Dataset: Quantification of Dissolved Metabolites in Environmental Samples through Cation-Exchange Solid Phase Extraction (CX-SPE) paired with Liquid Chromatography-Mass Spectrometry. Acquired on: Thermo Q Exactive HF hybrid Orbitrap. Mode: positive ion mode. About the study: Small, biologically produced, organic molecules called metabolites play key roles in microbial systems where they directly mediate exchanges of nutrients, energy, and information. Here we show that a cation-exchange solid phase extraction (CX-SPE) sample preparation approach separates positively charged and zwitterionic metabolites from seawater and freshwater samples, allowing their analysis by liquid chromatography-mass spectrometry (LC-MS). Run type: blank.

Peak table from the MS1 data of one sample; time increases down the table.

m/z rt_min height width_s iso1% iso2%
392.192 6.68 1.5e4 11 - -
229.155 6.70 3.4e4 24 - -
82.945 6.70 2.4e4 37 - -
663.453 6.70 2.2e4 22 - -
289.176 6.70 2.0e4 8 - -
251.985 6.70 1.7e4 23 - -
479.146 6.70 1.3e4 5 - -
425.178 6.72 4.7e4 97 - -
198.112 6.72 2.0e4 22 - -
521.217 6.72 1.9e4 8 - -
225.123 6.72 1.6e4 8 - -
137.046 6.72 1.5e4 10 - -
216.095 6.73 2.6e4 42 - -
108.081 6.73 1.6e4 15 - -
67.030 6.75 2.2e4 22 - -
240.142 6.75 2.2e4 13 - -
318.170 6.75 1.7e4 8 - -
153.066 6.75 1.6e4 8 - -
258.243 6.75 1.3e4 5 - -
281.150 6.76 2.5e4 102 - -
150.091 6.76 1.6e4 15 - -
152.107 6.76 1.5e4 8 - -
196.080 6.76 1.4e4 9 - -
111.044 6.78 1.8e4 13 - -
128.071 6.79 4.3e4 39 - -
140.959 6.79 1.9e4 26 - -
161.096 6.79 1.8e4 32 - -
406.056 6.79 1.8e4 7 - -
100.040 6.79 1.6e4 13 - -
209.129 6.81 2.1e4 11 - -
164.107 6.81 2.1e4 8 - -
539.227 6.81 1.6e4 9 - -
256.264 6.81 1.6e4 10 - -
158.081 6.83 2.8e4 153 - -
204.124 6.83 2.0e4 8 - -
268.155 6.83 1.7e4 8 - -
410.374 6.83 1.4e4 7 - -
126.077 6.84 4.2e4 8 - -
145.985 6.84 2.0e4 22 - -
102.055 6.86 2.0e4 40 - -
354.336 6.86 2.0e4 7 - -
218.211 6.86 2.0e4 9 - -
466.991 6.86 1.9e4 8 - -
115.051 6.86 1.5e4 4 - -
236.128 6.87 8.9e4 22 - -
78.956 6.87 2.0e4 8 - -
156.102 6.87 1.7e4 23 - -
190.097 6.87 1.3e4 12 - -
140.143 6.89 2.1e4 10 - -
136.076 6.89 2.1e4 8 - -
217.089 6.89 2.1e4 22 - -
146.081 6.89 2.1e4 31 - -
138.055 6.89 1.7e4 11 - -
179.990 6.89 1.5e4 8 - -
226.211 6.91 3.0e4 71 - -
244.264 6.91 2.1e4 17 - -
251.223 6.92 2.5e4 97 - -
406.057 6.92 2.2e4 8 - -
540.535 6.92 2.0e4 26 - -
372.961 6.92 1.9e4 20 - -
245.150 6.92 1.8e4 27 - -
133.064 6.94 3.6e4 42 - -
523.232 6.94 1.9e4 5 - -
193.159 6.94 1.9e4 5 - -
479.146 6.94 1.8e4 8 - -
60.082 6.95 2.2e4 13 - -
580.688 6.95 2.0e4 7 - -
61.061 6.95 2.0e4 17 - -
249.123 6.97 2.8e4 78 - -
148.097 6.97 1.8e4 36 - -
371.327 6.97 1.5e4 8 - -
227.170 6.98 1.8e4 19 - -
89.071 7.00 9.2e4 4 - -
145.097 7.00 9.0e4 4 - -
117.066 7.00 8.9e4 4 - -
181.109 7.00 8.4e4 5 - -
179.093 7.00 7.9e4 8 - -
139.098 7.00 7.9e4 4 - -
131.082 7.00 6.7e4 5 - -
100.087 7.00 6.2e4 7 - -
175.098 7.00 6.2e4 4 - -
178.108 7.00 6.0e4 6 - -
164.093 7.00 5.5e4 4 - -
117.103 7.00 5.2e4 5 - -
172.109 7.00 4.5e4 7 - -
170.129 7.00 4.3e4 5 - -
177.113 7.00 4.1e4 11 - -
140.118 7.00 4.1e4 8 - -
141.102 7.00 4.0e4 12 - -
176.092 7.00 3.5e4 8 - -
184.108 7.00 3.4e4 8 - -
204.125 7.00 3.3e4 9 - -
160.108 7.00 2.6e4 8 - -
143.118 7.00 2.5e4 8 - -
135.067 7.00 2.4e4 40 - -
89.035 7.00 2.2e4 15 - -
100.040 7.00 2.1e4 8 - -
244.118 7.00 2.0e4 17 - -
121.076 7.00 1.7e4 7 - -
191.129 7.00 1.7e4 5 - -
